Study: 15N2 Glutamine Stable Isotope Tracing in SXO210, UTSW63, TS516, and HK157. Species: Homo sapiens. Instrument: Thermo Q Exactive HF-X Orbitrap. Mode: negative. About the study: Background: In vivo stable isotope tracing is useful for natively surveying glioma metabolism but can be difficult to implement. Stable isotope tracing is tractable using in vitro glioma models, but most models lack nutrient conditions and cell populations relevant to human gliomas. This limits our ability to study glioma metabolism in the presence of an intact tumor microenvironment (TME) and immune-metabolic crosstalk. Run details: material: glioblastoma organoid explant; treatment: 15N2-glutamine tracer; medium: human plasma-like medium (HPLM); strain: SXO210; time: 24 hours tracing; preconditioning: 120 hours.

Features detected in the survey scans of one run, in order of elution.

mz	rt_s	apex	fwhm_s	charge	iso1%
164.035	533	6.0e4	42	-	-
129.031	533	5.2e4	12	-	-
83.025	535	7.2e5	5	-	-
109.041	535	5.0e5	6	-	-
132.056	535	2.0e5	8	-	-
91.030	535	1.8e5	10	-	-
86.025	535	1.4e5	16	-	-
118.041	535	1.0e5	14	-	-
187.097	535	9.9e4	20	-	-
113.061	535	8.8e4	67	-	-
94.038	535	8.4e4	27	-	-
116.934	535	8.0e4	18	-	-
132.946	535	7.2e4	14	-	-
113.035	535	6.4e4	15	-	-
136.040	535	6.1e4	14	-	-
127.040	535	5.5e4	52	-	-
239.077	536	2.7e5	9	-	-
171.006	536	2.0e5	12	-	-
223.028	536	1.8e5	22	-	-
147.030	536	9.7e4	24	-	-
215.033	536	9.6e4	12	-	-
112.015	536	7.6e4	23	-	-
233.154	536	6.8e4	14	-	-
302.890	536	4.5e4	9	-	-
197.958	537	9.2e4	14	-	-
440.883	537	9.1e4	16	-	-
191.056	537	6.6e4	21	-	-
94.995	538	1.1e5	16	-	-
341.999	538	9.8e4	13	-	-
80.012	538	6.9e4	46	-	-
297.243	538	6.9e4	20	-	-
165.007	539	4.6e5	13	-	-
121.022	539	1.4e5	7	-	-
300.883	539	1.3e5	17	-	-
99.009	539	9.8e4	7	-	-
242.985	539	8.0e4	52	-	-
250.947	539	7.1e4	13	-	-
255.238	539	6.5e4	9	-	-
94.963	539	5.0e4	49	-	-
242.966	539	4.0e4	8	-	-
102.019	540	3.1e5	138	-	-
185.082	540	1.0e5	9	-	-
124.004	540	8.9e4	8	-	-
156.912	540	7.7e4	13	-	-
225.062	540	7.2e4	22	-	-
327.181	540	5.6e4	15	-	-
174.040	541	3.0e5	13	-	-
271.105	541	8.3e4	10	-	-
315.041	541	8.0e4	5	-	-
77.834	541	4.5e4	12	-	-
96.977	543	9.8e4	21	-	-
160.949	543	9.5e4	34	-	-
196.065	543	8.3e4	20	-	-
156.993	543	5.9e4	13	-	-
156.030	544	1.1e5	18	-	-
165.098	544	8.3e4	8	-	-
76.032	544	5.4e4	21	-	-
77.857	544	4.1e4	10	-	-
356.992	545	2.8e5	10	-	-
99.009	545	1.3e5	5	-	-
298.886	545	1.1e5	46	-	-
185.154	545	6.2e4	32	-	-
275.935	545	4.7e4	8	-	-
93.036	545	4.5e4	17	-	-
262.976	545	4.2e4	12	-	-
352.997	546	6.5e5	13	1	14
246.981	546	1.3e5	103	-	-
374.979	546	8.5e4	10	-	-
159.029	546	7.3e4	12	-	-
204.913	546	6.6e4	12	-	-
351.997	546	6.1e4	8	-	-
326.187	546	4.6e4	9	-	-
166.027	547	8.7e4	16	-	-
314.928	547	6.8e4	8	-	-
310.902	548	1.6e5	10	-	-
425.949	548	9.7e4	8	-	-
225.007	548	9.6e4	10	-	-
153.030	548	9.6e4	56	-	-
96.960	548	8.7e4	31	-	-
234.921	548	8.3e4	25	-	-
380.905	548	6.3e4	27	-	-
467.959	548	5.2e4	12	-	-
338.895	548	5.0e4	31	-	-
369.983	550	4.8e5	12	1	12
385.957	550	2.4e5	10	-	-
155.037	550	6.8e4	22	-	-
155.071	550	6.4e4	14	-	-
440.872	550	4.7e4	10	-	-
101.026	550	4.3e4	9	-	-
111.045	550	4.2e4	21	-	-
155.005	551	1.9e5	8	-	-
165.983	551	1.2e5	31	-	-
370.869	551	7.4e4	27	-	-
128.037	551	5.5e4	31	-	-
237.124	551	5.2e4	22	-	-
138.987	551	5.0e4	20	-	-
347.003	552	6.7e5	10	-	-
348.998	552	2.7e5	10	1	34
165.033	552	2.5e5	12	-	-
147.030	552	2.0e5	10	-	-
